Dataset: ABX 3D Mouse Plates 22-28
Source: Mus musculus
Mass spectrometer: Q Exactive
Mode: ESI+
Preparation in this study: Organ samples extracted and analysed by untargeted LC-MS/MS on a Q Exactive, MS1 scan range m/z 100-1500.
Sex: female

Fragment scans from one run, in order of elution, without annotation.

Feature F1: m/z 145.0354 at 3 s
strong (>30%): 122.0194
medium (5-30%): 84.9600 97.0076 121.9664
weak (<5%): 90.9477 104.0086 126.9555

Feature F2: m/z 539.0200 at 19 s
strong (>30%): 163.9780 231.0438
medium (5-30%): 155.0821 185.0382 199.0715 232.0463 265.0314
weak (<5%): 68.9248 112.0508 130.0500 171.8476 246.0537 254.7454 288.9894 302.7526 306.9909 340.6855 467.8113 477.7371

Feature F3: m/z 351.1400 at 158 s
strong (>30%): 351.1419
medium (5-30%): 86.0967 102.0915 153.0725 160.1808 180.1386 184.0740 190.1652 193.8761

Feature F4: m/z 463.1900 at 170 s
strong (>30%): 463.1861
medium (5-30%): 70.0657 84.0813 86.0967 111.0152 168.1352 170.8971 184.0732 205.2291 237.2894 283.8138 367.3553 459.8706
weak (<5%): 61.0727

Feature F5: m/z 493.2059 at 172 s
strong (>30%): 493.2044
medium (5-30%): 64.0617 70.0655 86.0967 104.1068 129.1024 184.0742 329.6726 354.1592 407.4023

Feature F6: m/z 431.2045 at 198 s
strong (>30%): 123.0806 431.2047
medium (5-30%): 124.0841
weak (<5%): 106.0863 155.0525 165.1711 179.0494 181.0684 209.0653 258.9630 285.1268 378.7441 413.1936

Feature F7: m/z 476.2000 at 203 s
strong (>30%): 476.1949
medium (5-30%): 70.0658 72.0812 86.0963 295.2407 460.5458

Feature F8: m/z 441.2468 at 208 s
strong (>30%): 441.2462
medium (5-30%): 86.0968 184.0740
weak (<5%): 50.9092 64.0779 76.0823 87.9717 201.1711 370.0269

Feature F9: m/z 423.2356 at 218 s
strong (>30%): 423.2417
medium (5-30%): 107.0495 410.8076
weak (<5%): 53.8989

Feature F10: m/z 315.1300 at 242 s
strong (>30%): 241.0975 255.1131 269.1294 283.1077
medium (5-30%): 84.9600 136.0750 210.0911 226.0743 227.1183 229.0979 240.0898 254.1050 273.9453
weak (<5%): 81.0334 91.0541 102.0925 117.0701 207.9240 242.1005 266.0831

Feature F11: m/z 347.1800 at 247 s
strong (>30%): 136.0621 347.1837
medium (5-30%): 56.9299 181.1107 329.1751

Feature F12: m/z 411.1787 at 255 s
strong (>30%): 411.1791
weak (<5%): 69.0340 76.0170 120.8495 184.0732 185.1347 367.1877 393.2633

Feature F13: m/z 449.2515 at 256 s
strong (>30%): 449.2545
medium (5-30%): 417.1908
weak (<5%): 93.0703 184.0749 216.2184

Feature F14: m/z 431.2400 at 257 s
strong (>30%): 55.0548 421.0265

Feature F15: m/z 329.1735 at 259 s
strong (>30%): 329.1725
medium (5-30%): 55.0184 67.0544 79.0620 80.0216 81.0704 93.0703 98.9432 144.0126 184.0729 210.8289

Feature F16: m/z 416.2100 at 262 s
strong (>30%): 416.2130
medium (5-30%): 56.9420 64.9633 76.0803 139.0022 245.8743 297.1912

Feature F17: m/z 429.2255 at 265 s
strong (>30%): 429.2289
weak (<5%): 108.9488 369.2800 384.3212 385.2002

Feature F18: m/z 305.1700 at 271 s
strong (>30%): 305.1728
medium (5-30%): 52.9968 55.9729 81.0699 83.0859 147.0801 147.1173

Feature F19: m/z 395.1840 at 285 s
strong (>30%): 395.1847
weak (<5%): 356.3484

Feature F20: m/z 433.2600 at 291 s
strong (>30%): 433.2601
medium (5-30%): 67.0547 79.0547 81.0707 107.0865 184.0736 293.2495

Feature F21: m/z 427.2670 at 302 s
strong (>30%): 427.2673
weak (<5%): 79.0283 163.9149 184.0737 235.0932 267.1265 269.1349 299.0522 368.2803 410.2889

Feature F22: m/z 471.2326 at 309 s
strong (>30%): 351.1854 471.2355
medium (5-30%): 211.0947 269.1072 333.1748 369.1956
weak (<5%): 67.9175 303.0533

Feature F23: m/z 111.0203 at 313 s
strong (>30%): 87.0043 88.0044 97.0097
medium (5-30%): 70.9422 77.9991 78.9990 88.9525 89.0021 96.0094 98.0075
weak (<5%): 55.0549 67.0547 72.9375 90.9479 93.0702

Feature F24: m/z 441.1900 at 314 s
strong (>30%): 245.0474 349.1475
medium (5-30%): 89.1041 124.1029 184.0749 197.1792 227.0352 259.0613 267.0688 285.0773 301.0745 359.3693 367.1568

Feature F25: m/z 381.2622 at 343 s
strong (>30%): 381.2617
medium (5-30%): 73.8849 289.2162

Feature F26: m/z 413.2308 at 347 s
strong (>30%): 413.2300
medium (5-30%): 105.0689 184.0740 223.2453 379.8151

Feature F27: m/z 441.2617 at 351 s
strong (>30%): 184.0741 441.2639
medium (5-30%): 51.8959 55.0673 85.0289 89.8637 140.8272 258.9940 299.2581 320.1646

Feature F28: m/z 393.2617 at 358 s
strong (>30%): 393.2620
weak (<5%): 54.9655 78.0470 99.0806 184.0741

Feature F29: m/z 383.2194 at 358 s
strong (>30%): 383.2198
medium (5-30%): 184.0744 204.0018 240.7701
weak (<5%): 59.9728

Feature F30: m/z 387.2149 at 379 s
strong (>30%): 387.2134
medium (5-30%): 83.9264 84.9177 86.0968 93.0708 107.9705 133.0652 159.9785 184.0732 299.1617 324.0134

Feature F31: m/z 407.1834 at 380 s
strong (>30%): 407.1834
medium (5-30%): 86.0968 184.0740
weak (<5%): 64.9261 129.0815 147.8804 356.0854 381.1334

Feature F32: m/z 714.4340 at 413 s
strong (>30%): 86.0967 184.0736
medium (5-30%): 146.9820 531.3660
weak (<5%): 60.0813 104.1073 112.9019 125.0000 129.1023 185.0779 198.7869 309.9428 502.0152 655.3533

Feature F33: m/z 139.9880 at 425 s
strong (>30%): 116.9720
medium (5-30%): 57.9353 98.9614 139.9881
weak (<5%): 56.9653 74.0967

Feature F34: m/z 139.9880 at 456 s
strong (>30%): 116.9720
medium (5-30%): 57.9353 98.9614
weak (<5%): 74.0967 139.9880

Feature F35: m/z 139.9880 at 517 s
strong (>30%): 116.9721
medium (5-30%): 57.9353 74.0968 98.9615 139.9881

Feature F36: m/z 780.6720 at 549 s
strong (>30%): 184.0739 264.2690
medium (5-30%): 67.0547 120.9662 164.0090
weak (<5%): 57.0703 60.9616 69.0703 81.0703 93.0699 95.0859 99.0982 107.0856 109.1019 252.2687 264.2412 265.8482 282.2803 486.8528 627.3128 666.2494

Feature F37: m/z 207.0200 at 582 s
strong (>30%): 115.9643
medium (5-30%): 133.9747 165.9912 184.0022
weak (<5%): 116.9719 156.9909

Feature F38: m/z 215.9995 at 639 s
strong (>30%): 87.9771 173.9889
weak (<5%): 66.9085 79.0994 82.0903 85.0806 176.9636

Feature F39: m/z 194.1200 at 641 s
strong (>30%): 135.0444 194.1172
medium (5-30%): 58.0656 87.9771
weak (<5%): 114.0102

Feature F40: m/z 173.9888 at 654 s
strong (>30%): 118.9673 132.0808
medium (5-30%): 136.0961 157.0604

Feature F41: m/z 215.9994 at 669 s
strong (>30%): 87.9772 173.9889
weak (<5%): 79.0687 93.0820 148.0277 179.0412

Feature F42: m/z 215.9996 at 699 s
strong (>30%): 87.9772 173.9890
weak (<5%): 50.0640 68.0227 184.0651 190.2359
